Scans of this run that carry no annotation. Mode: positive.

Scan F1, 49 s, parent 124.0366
{"peaks": [[124.0383, 100], [124.0834, 40], [123.0813, 13]]}

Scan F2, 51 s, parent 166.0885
{"peaks": [[166.0858, 100], [120.0816, 90], [124.0990, 8], [150.1467, 7], [149.0560, 5], [157.0273, 5], [84.9575, 4], [120.9762, 4]]}

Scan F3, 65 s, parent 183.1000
{"peaks": [[183.0968, 100], [159.9710, 57], [113.9687, 34], [162.0512, 21], [116.0031, 19], [166.0970, 18], [141.8342, 16], [111.0769, 16], [141.9580, 13], [177.9800, 8], [118.9426, 5]]}

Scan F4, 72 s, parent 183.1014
{"peaks": [[183.0985, 100], [159.9702, 31], [141.9590, 19], [97.9646, 14], [113.9667, 7], [95.0109, 7], [132.9753, 6], [155.0829, 6], [98.9998, 5], [164.0743, 5], [170.9631, 4], [153.9552, 4], [165.0982, 4], [165.9393, 3], [123.8733, 2]]}

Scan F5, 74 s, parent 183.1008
{"peaks": [[183.0975, 100], [141.9578, 32], [159.9661, 11], [113.9666, 9], [117.9846, 9], [164.0699, 5], [177.9877, 5], [165.0897, 4]]}

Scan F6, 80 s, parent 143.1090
{"peaks": [[143.1060, 100], [125.0955, 35], [83.0867, 13], [102.9695, 10], [84.9590, 10], [126.0956, 4]]}

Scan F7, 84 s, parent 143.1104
{"peaks": [[125.0961, 100], [107.0825, 57], [126.1026, 31], [96.0862, 20], [140.9987, 15], [125.0603, 14]]}

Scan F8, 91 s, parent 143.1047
{"peaks": [[143.1068, 100], [125.0984, 20], [97.1031, 15], [107.0856, 11], [134.0105, 8], [131.9780, 7], [125.9811, 6], [107.0181, 6], [84.0456, 5]]}

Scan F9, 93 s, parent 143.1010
{"peaks": [[125.0964, 100], [107.0859, 40], [125.0611, 24], [96.0909, 18], [97.1035, 17]]}

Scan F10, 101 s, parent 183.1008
{"peaks": [[183.0981, 100], [165.0933, 10], [159.9712, 8], [131.9729, 4], [97.9725, 4], [113.9648, 3], [137.1007, 2], [165.0254, 2], [106.0287, 2], [155.0693, 2], [112.0825, 2], [167.0293, 1], [141.9623, 1], [160.9700, 1], [177.9822, 1]]}

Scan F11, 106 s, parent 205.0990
{"peaks": [[188.0698, 100], [146.0591, 57], [161.0723, 25], [205.0958, 24], [163.0626, 24], [160.1023, 22], [84.9582, 21], [145.9256, 18], [159.0907, 17], [189.0739, 17], [170.0539, 15], [186.9514, 8]]}

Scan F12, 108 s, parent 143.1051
{"peaks": [[143.1058, 100], [125.0963, 38], [97.1032, 13], [107.0852, 9], [84.9593, 4], [85.0671, 3], [125.9848, 3]]}

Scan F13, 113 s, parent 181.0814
{"peaks": [[181.0809, 100], [159.9696, 13], [177.9823, 10], [103.0387, 10], [131.9769, 9], [153.0485, 6], [162.0169, 5]]}

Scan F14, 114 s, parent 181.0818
{"peaks": [[181.0820, 100], [165.0904, 16], [153.0924, 7], [141.9590, 7], [159.9643, 5], [177.9792, 5], [157.9729, 5], [99.9326, 4]]}

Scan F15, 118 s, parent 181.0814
{"peaks": [[181.0826, 100], [159.9653, 11], [141.9574, 10], [157.9682, 8], [131.9730, 6], [155.9888, 5], [123.0766, 4], [93.0553, 4], [155.0984, 3], [165.0884, 2], [92.9841, 1]]}

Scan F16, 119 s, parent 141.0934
{"peaks": [[141.0935, 100], [97.0643, 92], [95.0888, 24], [125.0632, 19], [113.0957, 12], [113.9613, 10], [111.0818, 8]]}

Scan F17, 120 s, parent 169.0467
{"peaks": [[169.0484, 100], [151.0849, 18], [94.0632, 11], [109.0633, 10], [107.0892, 9], [107.0469, 7], [111.0021, 7]]}

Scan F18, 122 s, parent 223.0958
{"peaks": [[135.9044, 100], [97.0626, 60], [195.0569, 54], [200.9717, 49], [159.9690, 45], [205.0309, 43], [83.0483, 42], [177.0090, 41], [199.9803, 40], [135.8522, 36], [216.9726, 32], [219.0227, 10]]}

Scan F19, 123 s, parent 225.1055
{"peaks": [[225.1078, 100], [179.1017, 19], [207.1373, 17], [200.9729, 15], [207.0976, 12], [182.9818, 9], [160.9895, 8], [185.0088, 7], [203.0355, 5]]}

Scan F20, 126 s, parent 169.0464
{"peaks": [[169.0497, 100], [141.0549, 26], [109.0273, 15], [151.0374, 10], [142.0591, 9], [153.0942, 8], [111.0047, 5]]}

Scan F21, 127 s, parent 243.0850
{"peaks": [[155.0686, 100], [154.9335, 67], [225.0730, 63], [141.0544, 59], [195.0655, 50], [177.1164, 39], [181.0459, 34], [225.1406, 33], [237.0509, 33], [183.0954, 31], [199.0558, 31], [227.0031, 30], [163.0417, 23], [123.0455, 19], [165.0870, 7]]}

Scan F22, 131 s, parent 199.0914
{"peaks": [[199.0926, 100], [181.0854, 43], [174.9720, 34], [183.0990, 23], [158.0063, 22], [126.9641, 19], [182.0523, 18], [97.0576, 11], [170.0842, 7]]}

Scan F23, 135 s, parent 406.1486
{"peaks": [[303.0882, 100], [151.0369, 43], [223.0940, 27], [104.0715, 25], [182.0545, 24], [345.2016, 20], [153.0945, 19], [231.0999, 19], [247.1013, 18], [276.0898, 18], [241.0846, 17], [197.0587, 16], [369.9208, 16], [304.0831, 15], [404.3447, 15], [347.1651, 12], [406.1479, 9], [344.0438, 7]]}

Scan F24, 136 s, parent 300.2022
{"peaks": [[283.1720, 100], [284.1781, 20], [177.1110, 20], [167.0727, 19], [183.1351, 12], [145.0515, 10], [273.1220, 10], [276.9216, 10], [272.0547, 10], [277.0445, 9], [137.0534, 9], [282.0826, 9], [281.1770, 8], [199.0912, 6], [209.0469, 6]]}

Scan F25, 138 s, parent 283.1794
{"peaks": [[283.1776, 100], [155.0331, 19], [137.0573, 17], [192.0736, 17], [89.0553, 16], [135.0924, 15], [155.0705, 15], [207.0531, 15], [138.0674, 15], [132.0352, 14], [228.0543, 14], [265.0766, 14], [218.0923, 14], [219.1408, 11], [177.1198, 10], [265.1338, 9], [221.1801, 5], [221.1149, 4]]}

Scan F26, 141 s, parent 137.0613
{"peaks": [[137.0588, 100], [136.2238, 12], [137.0959, 10], [135.8309, 7], [137.1854, 2]]}

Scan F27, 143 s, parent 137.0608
{"peaks": [[137.0615, 100], [94.0409, 15]]}

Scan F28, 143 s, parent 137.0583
{"peaks": [[137.0603, 100], [91.0540, 15], [122.0369, 14], [119.9624, 9]]}

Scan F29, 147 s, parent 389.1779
{"peaks": [[389.1804, 100], [371.2297, 64], [372.2311, 39], [387.2359, 20], [133.0849, 18], [211.0937, 14], [221.0805, 14], [113.1055, 13], [221.1582, 13], [286.1331, 13], [162.0669, 12], [89.0588, 11], [189.1194, 11], [209.0130, 10], [259.9994, 10], [177.1001, 9], [357.1013, 9], [374.2330, 8]]}

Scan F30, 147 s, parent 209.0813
{"peaks": [[209.0784, 100], [147.0838, 10], [184.9610, 10], [119.0835, 9], [165.0493, 2]]}

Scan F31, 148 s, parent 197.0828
{"peaks": [[197.0822, 100], [151.0414, 44], [125.0612, 17], [181.0821, 11], [180.0728, 9], [152.0423, 9], [95.0493, 9], [179.0667, 8], [97.0301, 8], [130.9994, 8], [91.0583, 5], [166.8645, 4], [137.0560, 3], [179.1061, 3]]}

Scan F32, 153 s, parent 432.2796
{"peaks": [[415.2550, 100], [432.2751, 71], [416.2541, 65], [303.0882, 65], [133.0824, 57], [177.1157, 42], [264.0533, 39], [123.1252, 38], [90.0652, 36], [325.1426, 34], [236.1568, 33], [269.1840, 33], [165.0514, 32], [209.0786, 31], [185.0801, 30], [173.0905, 27], [359.1178, 26], [273.1250, 25]]}

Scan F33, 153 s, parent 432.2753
{"peaks": [[415.2494, 100], [432.2793, 65], [303.0793, 47], [177.1139, 35], [239.1457, 30], [195.1184, 27], [309.0699, 24], [199.0832, 24], [295.0503, 24], [189.1283, 23], [327.0886, 20], [357.0336, 19], [226.1376, 18], [273.0802, 18], [269.1733, 18], [418.2451, 17], [195.0570, 15], [417.2507, 15]]}

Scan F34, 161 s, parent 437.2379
{"peaks": [[437.2364, 100], [250.0791, 7], [394.1494, 5], [227.0754, 4], [335.1119, 4], [299.1085, 4], [419.1535, 4], [364.1402, 4], [249.1115, 3], [239.1293, 3], [167.0740, 3], [294.1168, 3], [225.1120, 3], [320.1055, 3], [361.0185, 3], [209.0819, 3], [434.8681, 2], [237.1853, 2]]}

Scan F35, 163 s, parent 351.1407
{"peaks": [[351.1396, 100], [209.0762, 16], [192.0963, 12], [252.1590, 12], [225.1114, 11], [237.1303, 11], [137.0565, 10], [299.1456, 9], [329.1131, 9], [349.0494, 9], [181.0523, 9], [163.0678, 8], [158.0717, 7], [176.0780, 7], [213.0921, 6], [309.1738, 4], [194.0655, 3], [227.2170, 3]]}

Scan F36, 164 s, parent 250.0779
{"peaks": [[107.0483, 100], [241.0706, 62], [201.0061, 47], [239.0575, 43], [170.9854, 38], [203.1075, 33], [237.0243, 31], [233.0723, 27], [97.0264, 25], [250.0817, 25], [173.1382, 22], [142.9987, 21], [189.0014, 18], [219.0178, 8]]}

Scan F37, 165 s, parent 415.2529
{"peaks": [[415.2586, 100], [133.0846, 52], [177.1124, 36], [178.1140, 17], [371.2158, 16], [221.1393, 14], [265.1642, 13], [89.0608, 13], [181.0450, 11], [283.1770, 11], [309.1848, 9], [140.1400, 9], [131.0726, 8], [307.0891, 8], [326.2131, 8], [367.1078, 8], [175.0918, 7], [313.1982, 7]]}

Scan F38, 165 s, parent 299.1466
{"peaks": [[203.0722, 100], [149.0586, 72], [245.1138, 57], [141.0661, 51], [223.0981, 48], [173.0596, 39], [279.2239, 33], [173.0983, 29], [191.1084, 28], [169.0898, 27], [188.0752, 27], [203.1109, 27], [297.0134, 24], [138.0649, 23], [247.1186, 23], [134.1048, 22], [275.2549, 21], [219.1385, 21]]}

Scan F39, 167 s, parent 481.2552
{"peaks": [[315.1226, 100], [137.0592, 32], [479.2401, 32], [283.1512, 31], [271.0893, 30], [133.0478, 27], [316.1259, 25], [265.0885, 21], [133.0757, 20], [161.0601, 19], [265.1443, 18], [285.1047, 18], [297.1167, 18], [239.1211, 17], [329.2375, 17], [205.0611, 16], [295.2176, 16], [177.0528, 15]]}

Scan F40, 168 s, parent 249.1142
{"peaks": [[187.0708, 100], [175.1027, 99], [213.1113, 95], [231.1209, 86], [230.1842, 70], [185.1192, 69], [201.0202, 66], [169.0858, 63], [201.0411, 59], [189.0974, 56], [232.1207, 56], [197.0503, 54], [231.0944, 53], [185.0462, 49], [209.1058, 49], [209.0361, 42], [191.1351, 39], [183.0633, 38]]}

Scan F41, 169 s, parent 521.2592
{"peaks": [[521.2604, 100], [177.0886, 7], [267.1580, 5], [321.1362, 5], [297.0318, 4], [323.1415, 4], [192.0132, 4], [296.1048, 4], [219.0363, 4], [309.1317, 4], [248.1577, 4], [371.1258, 4], [159.0771, 4], [277.1004, 4], [245.0881, 4], [308.1810, 4], [280.1270, 3], [313.1602, 3]]}

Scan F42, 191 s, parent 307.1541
{"peaks": [[307.1516, 100], [305.1399, 17], [288.0903, 7], [139.1042, 7], [99.0429, 4], [161.1264, 4], [221.1109, 4], [137.0656, 4], [156.0149, 4], [248.1726, 4], [289.1586, 3], [270.1526, 3], [305.0942, 3], [263.9684, 3], [241.0305, 3], [295.0108, 3], [158.0770, 2], [289.8992, 2]]}

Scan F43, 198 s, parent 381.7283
{"peaks": [[89.0603, 100], [175.0793, 51], [113.0600, 50], [179.0716, 50], [133.0898, 49], [345.1632, 47], [281.1318, 46], [337.6706, 42], [379.2420, 42], [223.0881, 41], [101.0652, 37], [139.1082, 37], [363.2391, 35], [364.2308, 34], [165.0451, 32], [137.0607, 31], [219.0703, 31], [322.1237, 31]]}

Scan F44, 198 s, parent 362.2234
{"peaks": [[133.0849, 100], [89.0606, 55], [177.1107, 47], [307.2047, 23], [180.0841, 23], [239.1490, 23], [283.1754, 22], [137.0566, 20], [338.0935, 20], [360.2542, 19], [309.2037, 17], [115.0843, 16], [197.1166, 16], [197.0936, 16], [207.0999, 16], [205.1295, 15], [327.2067, 15], [199.1190, 15]]}

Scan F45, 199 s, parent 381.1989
{"peaks": [[379.1720, 100], [89.0618, 80], [133.0871, 78], [251.0956, 70], [379.2149, 65], [333.2201, 56], [210.1280, 44], [203.1399, 43], [240.1492, 43], [179.1268, 41], [233.0672, 39], [331.2069, 36], [221.1440, 35], [347.1851, 35], [365.2278, 35], [191.0696, 35], [195.1262, 35], [259.0585, 34]]}

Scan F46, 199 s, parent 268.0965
{"peaks": [[209.1166, 100], [125.0614, 86], [249.1405, 57], [231.1383, 49], [226.1555, 47], [107.0798, 42], [173.0388, 39], [249.1087, 39], [198.2218, 37], [233.1561, 37], [123.0756, 35], [181.1024, 34], [250.1524, 33], [192.1107, 33], [238.0691, 31], [99.0435, 29], [189.1344, 28], [196.9647, 28]]}

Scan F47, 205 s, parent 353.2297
{"peaks": [[353.2297, 100], [351.1818, 19], [351.2046, 17], [335.2138, 10], [351.1492, 8], [275.1584, 7], [291.1551, 6], [193.0789, 4], [126.0988, 4], [181.0488, 3], [291.0664, 3], [307.0859, 3], [155.0095, 3], [229.0791, 3], [293.1765, 3], [299.2083, 3], [86.0881, 3], [268.1623, 3]]}

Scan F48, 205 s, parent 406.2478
{"peaks": [[133.0846, 100], [89.0582, 53], [177.1112, 46], [221.1384, 32], [199.1257, 23], [265.1641, 18], [283.1730, 18], [178.1155, 13], [373.2039, 12], [103.0387, 12], [237.1344, 11], [195.1206, 11], [389.1905, 10], [131.0662, 10], [267.1212, 9], [213.0186, 9], [102.0690, 9], [275.1449, 9]]}

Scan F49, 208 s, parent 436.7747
{"peaks": [[133.0858, 100], [177.1101, 86], [221.1383, 54], [89.0593, 52], [283.1740, 23], [435.2398, 22], [243.1493, 21], [309.1823, 19], [175.0970, 18], [233.0792, 16], [255.0953, 15], [418.1581, 13], [187.0731, 13], [417.1531, 13], [327.2043, 12], [181.0543, 12], [167.0742, 11], [239.1488, 10]]}

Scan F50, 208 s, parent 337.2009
{"peaks": [[337.1972, 100], [179.0844, 18], [225.1089, 17], [332.2223, 17], [207.0984, 16], [130.0601, 16], [335.1861, 15], [321.1453, 15], [273.0676, 14], [323.0197, 14], [261.1471, 13], [335.1644, 12], [129.0920, 12], [263.0873, 12], [163.0388, 12], [271.9980, 11], [301.1758, 11], [209.0763, 10]]}

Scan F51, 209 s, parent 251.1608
{"peaks": [[251.1610, 100], [189.1627, 8], [147.1168, 8], [151.1073, 6], [139.0781, 6], [209.0789, 5], [217.0737, 5], [233.1361, 5], [233.0774, 5], [159.1198, 4], [231.1319, 3]]}

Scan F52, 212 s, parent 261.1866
{"peaks": [[213.0569, 100], [186.1426, 75], [227.1654, 65], [243.0289, 63], [228.1719, 59], [173.0993, 55], [208.1398, 53], [83.0473, 52], [225.1456, 52], [145.1072, 49], [253.0586, 42], [227.7896, 23]]}

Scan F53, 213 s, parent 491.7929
{"peaks": [[177.1086, 100], [133.0859, 95], [89.0598, 58], [483.2817, 58], [283.1792, 30], [491.7877, 28], [489.2086, 23], [295.0541, 20], [218.0912, 20], [254.1345, 19], [483.7885, 19], [303.1372, 18], [351.1536, 17], [179.1291, 17], [163.0776, 16], [195.1226, 16], [158.0730, 16], [124.0812, 16]]}

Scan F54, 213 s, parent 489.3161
{"peaks": [[133.0856, 100], [177.1128, 56], [89.0609, 42], [480.7997, 30], [146.1064, 18], [254.1435, 14], [191.1413, 14], [472.2812, 12], [277.1008, 12], [257.1488, 11], [191.1179, 11], [111.0424, 11], [255.1211, 11], [137.0665, 11], [247.1311, 10], [315.1586, 10], [331.7043, 10], [368.8919, 10]]}

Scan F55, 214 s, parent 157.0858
{"peaks": [[157.0836, 100], [139.0795, 30], [111.0787, 22], [117.0901, 17], [95.0808, 14], [119.0328, 11], [93.0697, 8]]}

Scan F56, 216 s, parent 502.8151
{"peaks": [[133.0880, 100], [177.1126, 94], [221.1385, 51], [89.0598, 47], [265.1619, 16], [131.0716, 13], [188.0997, 12], [210.1188, 11], [166.0906, 11], [276.1527, 11], [87.0423, 11], [239.1458, 10], [219.1194, 10], [353.2206, 10], [415.2553, 10], [283.1836, 9], [494.2976, 9], [175.0947, 8]]}

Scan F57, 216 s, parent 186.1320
{"peaks": [[163.1134, 100], [186.1298, 65], [151.1102, 15], [128.0947, 14], [127.0912, 11], [181.1236, 10], [162.1042, 9], [169.1391, 7], [137.0529, 6], [167.0952, 4]]}

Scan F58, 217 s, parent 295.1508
{"peaks": [[295.1509, 100], [279.1401, 28], [237.0844, 15], [241.0827, 14], [95.0521, 10], [127.1104, 10], [167.1419, 9], [133.1000, 9], [198.1169, 9], [197.0916, 8], [232.1140, 8], [225.0882, 7], [259.1688, 7], [211.0765, 7], [148.1163, 7], [184.1175, 7], [192.0773, 7], [261.1810, 7]]}

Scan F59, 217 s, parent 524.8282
{"peaks": [[133.0843, 100], [89.0590, 55], [177.1109, 49], [221.1375, 37], [181.0464, 14], [239.1476, 12], [175.0972, 11], [523.2841, 10], [265.1619, 10], [247.1046, 10], [283.1766, 10], [266.1413, 9], [503.3131, 9], [353.2153, 8], [329.2138, 8], [124.0801, 8], [276.1484, 8], [321.0878, 8]]}

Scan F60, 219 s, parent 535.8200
{"peaks": [[133.0851, 100], [177.1124, 57], [89.0600, 42], [283.1748, 27], [167.1044, 22], [232.1299, 18], [327.2041, 16], [293.1669, 15], [464.3440, 15], [166.0890, 15], [245.0491, 14], [305.6707, 14], [252.0942, 14], [293.0965, 13], [137.0956, 13], [282.1339, 13], [162.0628, 12], [205.0853, 12]]}

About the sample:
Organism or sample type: Homo sapiens
Mass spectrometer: maXis
Preparation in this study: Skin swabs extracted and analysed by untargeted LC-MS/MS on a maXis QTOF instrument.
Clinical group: healthy
Material: skin swab
Dataset: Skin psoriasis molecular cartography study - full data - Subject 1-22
